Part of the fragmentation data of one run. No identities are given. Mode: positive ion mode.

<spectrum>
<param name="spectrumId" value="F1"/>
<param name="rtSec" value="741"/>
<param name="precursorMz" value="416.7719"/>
<mz>80.947 82.945 90.976 104.009 107.966 119.087 130.892 140.069 162.909 163.004 163.036 190.902 200.868 206.892 217.102 279.908 284.907 290.140 376.724 409.980 414.995 415.148</mz>
<ab>100.00 16.13 17.57 9.32 15.77 16.13 6.81 11.83 8.60 11.47 10.03 29.39 7.17 8.96 8.96 8.25 8.25 7.17 8.25 10.39 6.81 8.60</ab>
</spectrum>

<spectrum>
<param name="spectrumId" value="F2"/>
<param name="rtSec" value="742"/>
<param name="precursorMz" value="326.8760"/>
<mz>80.946 90.975 115.964 118.967 140.900 158.962 172.979 193.025 208.893 210.885 220.867 228.890 245.889 261.893 263.891 279.896 281.866 282.249 283.033 284.916 295.681 325.197</mz>
<ab>28.81 55.57 31.27 9.05 13.57 100.00 9.88 9.47 11.11 19.34 27.56 9.05 14.82 29.64 30.86 14.82 11.93 10.70 10.29 16.87 12.76 10.29</ab>
</spectrum>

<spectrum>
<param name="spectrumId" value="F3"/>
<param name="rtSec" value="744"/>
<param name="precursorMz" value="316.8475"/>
<mz>80.947 82.943 88.027 90.976 107.965 135.923 148.933 151.182 158.960 190.903 251.002 261.070 275.130 275.756 276.807 287.144 291.970 301.128 315.195</mz>
<ab>100.00 10.95 5.47 45.63 9.49 8.76 44.53 5.11 8.76 28.10 10.22 11.32 7.30 12.77 10.58 9.49 8.03 8.39 8.76</ab>
</spectrum>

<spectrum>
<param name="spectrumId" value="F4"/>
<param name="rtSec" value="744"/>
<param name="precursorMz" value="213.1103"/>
<mz>144.993 154.063 167.039 171.093 184.082 188.936 213.111</mz>
<ab>6.34 6.04 4.83 11.18 6.04 11.18 100.00</ab>
</spectrum>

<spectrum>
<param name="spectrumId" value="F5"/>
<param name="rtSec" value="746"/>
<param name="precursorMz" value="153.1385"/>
<mz>124.088 153.139</mz>
<ab>9.81 100.00</ab>
</spectrum>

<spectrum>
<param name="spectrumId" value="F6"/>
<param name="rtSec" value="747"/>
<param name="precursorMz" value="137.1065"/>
<mz>80.946 117.961 137.109</mz>
<ab>10.77 4.71 100.00</ab>
</spectrum>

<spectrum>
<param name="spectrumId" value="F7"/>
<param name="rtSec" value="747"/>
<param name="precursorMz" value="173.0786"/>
<mz>106.036 130.062 133.928 151.941 173.079</mz>
<ab>4.76 28.25 5.71 6.35 100.00</ab>
</spectrum>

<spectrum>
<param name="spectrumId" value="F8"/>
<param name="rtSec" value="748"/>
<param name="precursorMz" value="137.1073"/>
<mz>136.016 136.052 136.075 136.109 136.835 137.050 137.071 137.106 137.171</mz>
<ab>6.32 15.25 17.47 8.18 4.83 7.06 24.54 100.00 6.69</ab>
</spectrum>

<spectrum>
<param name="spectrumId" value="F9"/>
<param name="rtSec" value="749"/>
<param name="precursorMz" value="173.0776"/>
<mz>130.062 155.982 163.976 173.078</mz>
<ab>22.78 9.72 4.72 100.00</ab>
</spectrum>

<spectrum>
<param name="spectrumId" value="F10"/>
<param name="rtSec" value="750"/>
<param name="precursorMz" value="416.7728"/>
<mz>80.947 82.946 143.891 190.904 206.892 217.073 226.952 248.854 258.965 261.852 271.088 278.924 299.120 302.803 344.994 348.953 351.203 370.800 413.291 414.335 415.007 415.237</mz>
<ab>100.00 24.32 6.85 46.58 7.19 6.16 9.25 6.16 5.82 5.48 6.16 9.93 11.30 8.91 7.53 8.56 9.59 6.85 6.16 7.88 6.85 8.22</ab>
</spectrum>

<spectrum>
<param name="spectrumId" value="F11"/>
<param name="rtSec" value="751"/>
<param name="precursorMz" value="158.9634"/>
<mz>90.976 117.951 142.084 158.964</mz>
<ab>100.00 6.14 8.67 11.55</ab>
</spectrum>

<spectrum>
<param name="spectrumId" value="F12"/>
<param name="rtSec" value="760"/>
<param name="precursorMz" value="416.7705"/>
<mz>80.946 82.943 90.975 107.965 184.890 185.885 190.061 190.901 206.893 206.924 210.991 218.925 243.848 244.842 247.881 248.862 288.840 289.951 298.957 350.861 352.800 359.029</mz>
<ab>100.00 10.42 10.83 7.50 9.17 12.92 8.33 11.66 9.58 9.17 10.83 8.33 10.42 9.17 7.50 10.00 14.17 12.92 10.00 10.42 12.92 13.75</ab>
</spectrum>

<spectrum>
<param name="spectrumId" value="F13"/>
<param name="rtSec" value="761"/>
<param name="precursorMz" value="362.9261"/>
<mz>90.975 96.920 107.964 123.049 133.981 158.965 162.998 206.894 213.027 216.871 225.893 226.949 242.849 273.908 278.880 281.042 296.874 298.026 312.892 320.839 347.163 355.962</mz>
<ab>26.64 11.20 8.50 9.65 13.51 63.72 7.72 11.58 11.58 8.50 16.60 100.00 10.04 8.11 9.27 10.81 9.65 8.11 10.42 8.11 11.20 13.90</ab>
</spectrum>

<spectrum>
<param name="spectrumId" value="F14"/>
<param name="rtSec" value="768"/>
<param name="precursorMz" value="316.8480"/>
<mz>80.948 82.945 107.998 132.982 148.934 203.046 232.979 253.863 259.118 269.870 292.854 315.184</mz>
<ab>100.00 7.66 9.46 7.66 27.93 5.40 12.16 6.76 12.16 17.57 15.32 33.33</ab>
</spectrum>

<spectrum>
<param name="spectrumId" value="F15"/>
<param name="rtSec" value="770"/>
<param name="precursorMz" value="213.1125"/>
<mz>84.042 130.081 145.077 178.208 210.068 213.111</mz>
<ab>7.39 6.07 4.49 5.54 8.18 100.00</ab>
</spectrum>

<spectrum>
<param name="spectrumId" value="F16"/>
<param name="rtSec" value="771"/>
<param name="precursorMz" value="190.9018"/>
<mz>80.947 82.944 87.959 87.977 88.978 104.010 107.048 108.903 109.027 125.071 133.062 138.905 141.136 149.084 149.926 161.090 166.965 167.958 174.097 184.979 190.905</mz>
<ab>98.00 19.60 17.53 100.00 19.60 51.57 29.91 14.43 32.99 27.84 18.56 26.81 21.66 28.86 19.60 41.25 27.84 43.32 17.53 13.41 26.81</ab>
</spectrum>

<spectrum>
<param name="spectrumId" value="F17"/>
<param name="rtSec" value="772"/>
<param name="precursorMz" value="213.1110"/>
<mz>125.066 135.964 169.953 172.077 194.097 213.113</mz>
<ab>7.67 7.99 9.58 8.62 7.99 100.00</ab>
</spectrum>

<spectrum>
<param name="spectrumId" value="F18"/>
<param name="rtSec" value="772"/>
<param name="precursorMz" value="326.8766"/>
<mz>82.943 90.977 108.982 111.038 115.966 118.967 126.970 135.002 158.966 184.889 190.902 216.931 233.902 235.895 240.882 243.853 243.881 261.895 263.896 267.063 279.909 281.899</mz>
<ab>8.89 100.00 4.54 4.92 4.73 4.73 4.54 5.29 59.57 4.92 15.88 6.81 5.29 7.94 8.70 4.73 9.45 15.31 5.10 5.86 6.99 7.56</ab>
</spectrum>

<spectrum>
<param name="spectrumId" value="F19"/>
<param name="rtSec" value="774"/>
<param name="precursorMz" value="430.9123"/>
<mz>80.949 90.976 107.969 129.987 148.938 158.962 190.022 190.980 206.891 226.951 252.856 260.817 264.856 274.167 286.838 294.925 314.848 342.771 428.301 428.347 429.158 429.314</mz>
<ab>14.78 17.30 8.81 7.86 7.23 7.55 12.26 12.26 15.72 100.00 6.60 7.86 10.69 7.86 8.18 7.55 9.12 16.66 6.92 7.23 6.29 6.29</ab>
</spectrum>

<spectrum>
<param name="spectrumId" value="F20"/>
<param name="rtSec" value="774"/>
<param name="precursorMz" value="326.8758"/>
<mz>90.976 132.992 158.961 184.885 186.859 192.876 215.884 230.889 233.892 235.895 239.986 260.964 261.891 262.892 263.834 263.890 270.977 279.898 280.909 285.300 287.910 325.156</mz>
<ab>62.26 14.34 100.00 9.81 12.07 9.44 13.96 8.68 20.37 14.72 9.06 12.07 18.49 8.68 9.06 26.42 13.59 9.06 12.07 9.44 9.06 9.06</ab>
</spectrum>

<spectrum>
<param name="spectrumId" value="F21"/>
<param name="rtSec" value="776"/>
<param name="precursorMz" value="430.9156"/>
<mz>90.975 148.931 162.998 168.035 186.991 190.893 191.903 216.919 226.953 243.949 246.929 264.857 293.881 296.863 310.909 362.856 382.747 388.846 406.001 428.269 428.311 429.280</mz>
<ab>15.60 11.01 14.67 9.63 10.55 11.93 11.47 20.64 100.00 15.60 10.55 16.05 9.63 13.31 12.84 15.60 16.52 18.81 11.01 13.76 12.38 12.84</ab>
</spectrum>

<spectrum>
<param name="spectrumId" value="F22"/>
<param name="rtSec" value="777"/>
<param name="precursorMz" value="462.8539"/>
<mz>80.944 82.942 90.977 91.979 138.891 154.993 158.016 158.877 158.934 158.962 175.049 184.841 184.889 215.997 222.041 226.951 298.858 302.779 327.136 392.201 393.131 461.199</mz>
<ab>11.39 9.61 45.19 10.68 12.82 8.18 8.18 7.83 12.10 29.17 9.97 10.68 16.02 11.03 10.32 100.00 9.97 9.61 8.18 16.37 11.03 13.88</ab>
</spectrum>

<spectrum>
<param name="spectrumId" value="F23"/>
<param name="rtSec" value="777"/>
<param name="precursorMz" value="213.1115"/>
<mz>184.074</mz>
<ab>100.00</ab>
</spectrum>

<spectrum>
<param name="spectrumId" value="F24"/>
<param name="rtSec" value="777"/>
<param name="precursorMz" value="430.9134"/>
<mz>80.945 90.974 158.962 178.985 191.033 210.900 218.918 222.872 226.951 228.965 254.822 260.977 276.791 296.971 314.834 320.861 362.920 390.911 415.260 428.305 428.989 429.309</mz>
<ab>11.93 21.30 9.38 10.51 10.23 9.38 6.82 7.10 100.00 14.49 7.39 9.38 8.52 6.82 10.51 8.24 7.10 6.82 7.10 21.02 8.52 7.67</ab>
</spectrum>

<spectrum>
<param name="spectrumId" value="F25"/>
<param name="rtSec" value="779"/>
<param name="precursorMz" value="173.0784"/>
<mz>85.079 130.061 131.073 173.078</mz>
<ab>11.62 23.24 7.34 100.00</ab>
</spectrum>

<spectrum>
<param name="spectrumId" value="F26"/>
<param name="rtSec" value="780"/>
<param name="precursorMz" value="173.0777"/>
<mz>130.067 173.078</mz>
<ab>9.96 100.00</ab>
</spectrum>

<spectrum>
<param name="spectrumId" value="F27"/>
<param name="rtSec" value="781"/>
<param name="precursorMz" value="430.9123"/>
<mz>82.943 90.975 136.146 158.961 163.000 177.014 208.894 216.931 226.953 234.215 260.921 289.180 301.268 362.920 378.173 393.979 394.075 395.183 423.992 428.212 429.216 429.316</mz>
<ab>9.24 36.55 13.44 36.55 10.08 10.08 10.08 13.02 100.00 10.93 10.08 11.77 9.24 20.17 9.66 10.50 11.77 12.18 11.35 11.77 11.35 42.43</ab>
</spectrum>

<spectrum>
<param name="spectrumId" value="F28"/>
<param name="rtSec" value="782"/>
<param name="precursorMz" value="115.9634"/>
<mz>114.945 115.086 115.959 116.077</mz>
<ab>6.09 100.00 9.86 4.93</ab>
</spectrum>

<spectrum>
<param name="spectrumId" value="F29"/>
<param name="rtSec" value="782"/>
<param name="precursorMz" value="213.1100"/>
<mz>130.084 131.059 145.035 153.077 192.988 194.901 197.084 209.175 213.111</mz>
<ab>9.67 5.95 7.06 8.18 6.69 12.27 7.43 13.01 100.00</ab>
</spectrum>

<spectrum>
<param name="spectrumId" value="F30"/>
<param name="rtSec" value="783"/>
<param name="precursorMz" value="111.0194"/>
<mz>88.001 97.009 100.012 101.011 106.015 109.019</mz>
<ab>38.54 77.07 57.80 38.54 100.00 80.78</ab>
</spectrum>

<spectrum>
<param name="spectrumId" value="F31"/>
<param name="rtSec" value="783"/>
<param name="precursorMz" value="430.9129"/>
<mz>90.958 90.975 96.919 158.961 163.006 184.887 186.887 196.864 206.890 207.896 216.922 222.981 224.971 225.992 226.949 227.960 252.877 271.951 428.170 428.257 428.325 429.023</mz>
<ab>9.72 72.71 11.11 32.86 9.72 12.50 14.36 22.68 20.37 12.04 10.65 15.73 10.65 12.96 100.00 13.89 10.19 12.96 24.54 10.19 19.91 15.28</ab>
</spectrum>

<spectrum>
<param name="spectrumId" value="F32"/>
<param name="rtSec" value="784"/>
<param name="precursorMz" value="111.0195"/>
<mz>97.011 106.846 107.012 109.014 111.019</mz>
<ab>100.00 50.91 49.12 47.29 54.56</ab>
</spectrum>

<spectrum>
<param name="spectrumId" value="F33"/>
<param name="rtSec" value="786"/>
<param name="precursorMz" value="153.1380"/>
<mz>93.068 116.973 153.136</mz>
<ab>7.84 5.68 100.00</ab>
</spectrum>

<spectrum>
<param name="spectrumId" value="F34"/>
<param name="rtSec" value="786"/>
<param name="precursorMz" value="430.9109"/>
<mz>80.945 90.978 150.935 158.962 177.012 184.891 202.859 216.925 220.849 223.211 224.883 226.952 228.958 264.845 294.923 304.032 313.006 338.933 346.794 362.916 395.124 429.311</mz>
<ab>19.48 21.11 11.36 65.92 9.09 11.69 8.76 17.53 10.71 9.09 9.74 100.00 8.76 10.39 9.09 11.36 7.79 10.71 9.09 22.73 8.44 9.09</ab>
</spectrum>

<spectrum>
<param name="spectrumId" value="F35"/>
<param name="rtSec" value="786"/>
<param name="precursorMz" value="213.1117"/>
<mz>82.946 157.061 172.073 213.115</mz>
<ab>5.57 9.18 5.90 100.00</ab>
</spectrum>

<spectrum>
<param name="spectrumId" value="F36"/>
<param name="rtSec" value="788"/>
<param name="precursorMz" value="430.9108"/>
<mz>80.948 90.974 96.919 136.978 158.962 160.972 168.033 172.979 198.988 203.057 216.021 216.927 218.923 225.970 226.949 304.990 320.861 344.766 362.930 363.926 429.283 429.317</mz>
<ab>7.85 32.42 9.56 8.87 38.92 9.56 9.22 8.19 9.22 8.19 8.53 10.92 10.92 11.26 100.00 10.24 8.53 8.87 10.58 12.29 12.96 24.57</ab>
</spectrum>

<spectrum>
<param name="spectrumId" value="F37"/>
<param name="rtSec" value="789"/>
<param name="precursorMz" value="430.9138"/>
<mz>80.938 90.975 104.989 109.075 158.964 184.887 196.862 198.993 204.974 206.894 216.893 226.857 226.951 227.015 228.980 230.990 252.876 320.869 345.828 349.059 362.932 371.159</mz>
<ab>8.48 21.35 8.18 7.02 22.80 21.06 8.18 8.18 9.06 6.43 8.18 7.60 100.00 7.02 9.36 10.82 9.65 6.43 8.77 7.31 13.75 6.43</ab>
</spectrum>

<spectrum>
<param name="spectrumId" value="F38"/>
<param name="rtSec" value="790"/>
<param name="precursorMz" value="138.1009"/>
<mz>80.946 116.970 138.101</mz>
<ab>28.81 4.75 100.00</ab>
</spectrum>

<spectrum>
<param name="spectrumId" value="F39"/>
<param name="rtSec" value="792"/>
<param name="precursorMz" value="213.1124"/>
<mz>125.045 130.084 144.984 199.089 213.114</mz>
<ab>6.02 10.70 7.36 4.68 100.00</ab>
</spectrum>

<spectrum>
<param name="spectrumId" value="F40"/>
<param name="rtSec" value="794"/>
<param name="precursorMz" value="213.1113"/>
<mz>130.091 154.096 156.107 170.120 173.074 195.124 213.112</mz>
<ab>9.21 7.24 7.57 9.54 9.21 7.89 100.00</ab>
</spectrum>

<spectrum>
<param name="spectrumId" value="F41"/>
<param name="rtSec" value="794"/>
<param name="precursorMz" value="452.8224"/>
<mz>80.945 82.947 90.976 105.000 135.004 140.905 148.932 158.963 167.926 168.031 180.997 184.890 188.924 216.888 216.921 218.914 226.952 231.988 252.009 255.126 269.869 406.890</mz>
<ab>20.32 11.79 33.74 17.08 8.94 10.16 24.39 16.66 13.42 12.60 9.75 14.64 8.94 15.86 100.00 30.08 15.04 13.42 8.94 8.94 10.97 10.16</ab>
</spectrum>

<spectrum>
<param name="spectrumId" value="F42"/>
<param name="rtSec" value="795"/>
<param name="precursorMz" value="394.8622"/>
<mz>80.946 82.945 90.974 97.100 158.962 184.890 206.893 214.008 226.905 226.954 226.986 227.955 228.886 242.853 254.986 266.976 267.055 328.224 346.000 349.257 386.229 393.207</mz>
<ab>12.74 12.26 75.49 9.80 60.79 15.69 10.30 10.78 23.03 100.00 10.30 12.26 14.71 8.83 12.26 9.80 14.71 9.80 10.78 11.27 16.17 13.23</ab>
</spectrum>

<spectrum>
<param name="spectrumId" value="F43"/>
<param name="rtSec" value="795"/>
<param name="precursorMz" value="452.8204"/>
<mz>80.946 82.945 90.978 134.999 157.025 158.959 170.031 176.974 178.981 184.889 216.923 221.068 226.951 235.122 280.930 284.073 284.880 306.888 354.817 384.762 415.016 430.313</mz>
<ab>24.56 10.09 57.47 13.60 10.09 43.85 18.42 9.21 9.65 17.10 100.00 15.36 20.18 12.72 10.53 10.53 9.21 9.21 13.16 12.72 10.09 16.66</ab>
</spectrum>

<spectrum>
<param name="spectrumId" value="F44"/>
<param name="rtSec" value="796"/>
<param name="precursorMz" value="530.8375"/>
<mz>87.043 90.978 156.998 158.967 190.901 209.906 216.916 226.904 226.950 227.952 250.869 270.974 294.942 296.098 306.920 310.381 324.995 361.863 362.922 364.776 443.951 465.935</mz>
<ab>10.75 9.59 9.30 40.70 10.75 8.14 13.37 8.72 100.00 11.05 11.05 11.92 11.05 9.59 11.63 11.33 9.88 8.14 18.90 8.43 9.01 8.43</ab>
</spectrum>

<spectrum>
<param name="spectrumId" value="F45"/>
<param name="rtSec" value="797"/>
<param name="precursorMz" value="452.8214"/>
<mz>82.944 90.978 118.968 140.903 148.933 158.961 162.995 168.036 184.883 192.913 200.979 216.893 216.921 218.917 226.947 251.086 260.943 271.124 281.931 284.913 326.880 409.876</mz>
<ab>12.90 47.46 14.75 17.05 30.42 14.75 10.60 11.06 11.52 11.52 19.81 18.43 100.00 27.20 63.57 11.52 11.98 13.83 20.28 11.98 17.05 11.98</ab>
</spectrum>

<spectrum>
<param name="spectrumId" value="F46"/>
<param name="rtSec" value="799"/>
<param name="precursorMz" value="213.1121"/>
<mz>153.101 185.083 195.116 213.114</mz>
<ab>9.70 6.35 7.69 100.00</ab>
</spectrum>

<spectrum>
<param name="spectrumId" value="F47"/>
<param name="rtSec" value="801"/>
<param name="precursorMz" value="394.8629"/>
<mz>90.974 104.004 107.966 108.983 145.045 158.960 200.124 211.098 218.105 226.950 254.006 270.984 278.911 311.139 325.931 326.791 390.009 392.888 393.024 393.141 393.216 393.248</mz>
<ab>35.16 9.63 13.39 12.55 8.37 8.37 13.39 11.71 8.79 100.00 9.20 17.58 12.13 10.88 8.79 10.46 16.32 9.63 10.04 10.04 29.30 8.37</ab>
</spectrum>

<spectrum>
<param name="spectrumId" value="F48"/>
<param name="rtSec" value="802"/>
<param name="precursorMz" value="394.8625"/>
<mz>80.945 90.976 91.979 107.967 120.987 132.987 158.940 158.964 184.890 184.979 226.950 228.892 242.849 245.005 252.020 254.829 258.004 264.923 267.060 326.944 328.832 374.190</mz>
<ab>24.22 100.00 9.86 8.97 7.62 12.11 11.66 29.15 8.97 14.36 61.87 20.63 9.42 9.42 8.07 9.42 9.86 13.00 8.97 21.97 11.66 9.42</ab>
</spectrum>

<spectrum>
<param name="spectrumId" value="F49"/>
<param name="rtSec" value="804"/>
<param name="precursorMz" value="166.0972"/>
<mz>82.026 124.086 125.083 148.083 166.099</mz>
<ab>10.16 76.17 16.80 10.55 100.00</ab>
</spectrum>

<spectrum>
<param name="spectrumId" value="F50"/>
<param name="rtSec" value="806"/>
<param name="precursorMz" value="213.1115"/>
<mz>85.079 93.037 198.090 199.097 211.097 213.112</mz>
<ab>5.91 6.16 4.19 7.39 5.42 100.00</ab>
</spectrum>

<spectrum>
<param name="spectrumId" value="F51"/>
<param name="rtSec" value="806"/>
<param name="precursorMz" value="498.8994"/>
<mz>90.975 147.023 158.965 168.041 206.893 216.915 226.953 228.956 234.898 312.310 320.871 330.034 332.833 354.078 361.856 362.930 364.851 374.892 429.005 432.849 452.873 497.364</mz>
<ab>31.93 15.78 31.23 11.58 11.58 11.58 100.00 12.63 10.53 11.23 11.23 9.83 9.47 9.83 11.23 15.44 12.28 10.53 9.12 9.47 10.17 11.93</ab>
</spectrum>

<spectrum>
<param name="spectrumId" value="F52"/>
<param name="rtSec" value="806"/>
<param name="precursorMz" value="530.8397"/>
<mz>80.947 90.976 158.963 184.887 203.021 206.891 226.949 227.952 296.865 298.867 304.027 311.134 346.130 362.734 362.911 370.906 381.803 394.816 452.847 464.942 483.949 484.017</mz>
<ab>24.85 28.00 30.57 13.15 9.43 10.00 100.00 7.14 11.43 7.43 6.85 6.85 7.14 7.14 9.43 9.43 7.71 13.15 7.43 7.71 10.86 6.85</ab>
</spectrum>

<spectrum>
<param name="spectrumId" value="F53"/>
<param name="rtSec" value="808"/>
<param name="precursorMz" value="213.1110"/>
<mz>99.083 198.091 213.111</mz>
<ab>12.78 6.39 100.00</ab>
</spectrum>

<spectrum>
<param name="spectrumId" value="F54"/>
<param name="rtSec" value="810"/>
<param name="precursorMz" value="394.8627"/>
<mz>80.950 90.976 133.982 158.966 163.007 168.037 190.932 206.895 226.951 228.954 229.107 238.854 242.851 258.081 274.882 286.834 288.990 307.020 314.962 328.005 380.323 392.270</mz>
<ab>12.61 62.21 19.32 67.24 9.24 10.08 8.83 10.93 100.00 7.98 9.24 8.83 8.83 11.77 9.24 8.83 10.08 7.98 9.24 10.50 10.08 10.08</ab>
</spectrum>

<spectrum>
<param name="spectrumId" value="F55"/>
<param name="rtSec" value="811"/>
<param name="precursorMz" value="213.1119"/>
<mz>145.081 156.070 173.093 186.103 213.113</mz>
<ab>7.41 9.05 9.05 12.35 100.00</ab>
</spectrum>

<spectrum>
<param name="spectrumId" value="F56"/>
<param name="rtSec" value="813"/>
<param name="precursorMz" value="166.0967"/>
<mz>83.057 111.949 122.095 124.085 125.085 149.064 166.098</mz>
<ab>5.24 7.75 5.92 43.04 9.56 5.24 100.00</ab>
</spectrum>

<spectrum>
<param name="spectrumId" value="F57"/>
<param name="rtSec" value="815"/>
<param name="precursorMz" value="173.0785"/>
<mz>130.055 173.078</mz>
<ab>7.89 100.00</ab>
</spectrum>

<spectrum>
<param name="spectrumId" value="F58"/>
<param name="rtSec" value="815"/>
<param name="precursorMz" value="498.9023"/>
<mz>90.976 152.012 158.963 167.006 177.010 184.887 208.896 216.909 218.919 226.920 226.948 243.975 267.065 294.934 298.961 302.797 362.921 376.056 409.040 430.915 432.970 495.991</mz>
<ab>29.49 11.52 47.46 14.28 9.68 13.83 9.68 12.45 17.52 11.98 100.00 11.98 10.60 16.13 18.43 14.28 35.94 12.90 16.59 15.21 13.83 9.68</ab>
</spectrum>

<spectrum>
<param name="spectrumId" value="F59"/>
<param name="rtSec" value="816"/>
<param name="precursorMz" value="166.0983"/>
<mz>80.947 124.086 124.944 125.085 125.109 127.084 149.081 166.099</mz>
<ab>12.52 26.71 5.20 5.67 8.04 7.56 5.91 100.00</ab>
</spectrum>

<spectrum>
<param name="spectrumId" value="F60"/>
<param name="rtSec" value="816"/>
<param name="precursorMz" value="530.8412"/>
<mz>80.948 90.977 132.986 158.965 173.073 180.134 200.946 206.895 218.921 226.950 249.038 256.184 278.871 296.832 311.847 362.923 363.789 366.803 368.935 369.814 383.002 396.990</mz>
<ab>16.71 13.75 7.01 52.54 8.09 7.55 7.28 8.89 8.89 100.00 10.51 8.89 8.36 7.82 7.55 23.45 7.28 7.01 7.82 7.28 7.28 7.28</ab>
</spectrum>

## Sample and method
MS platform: maXis
Sample: run type: blank
Study: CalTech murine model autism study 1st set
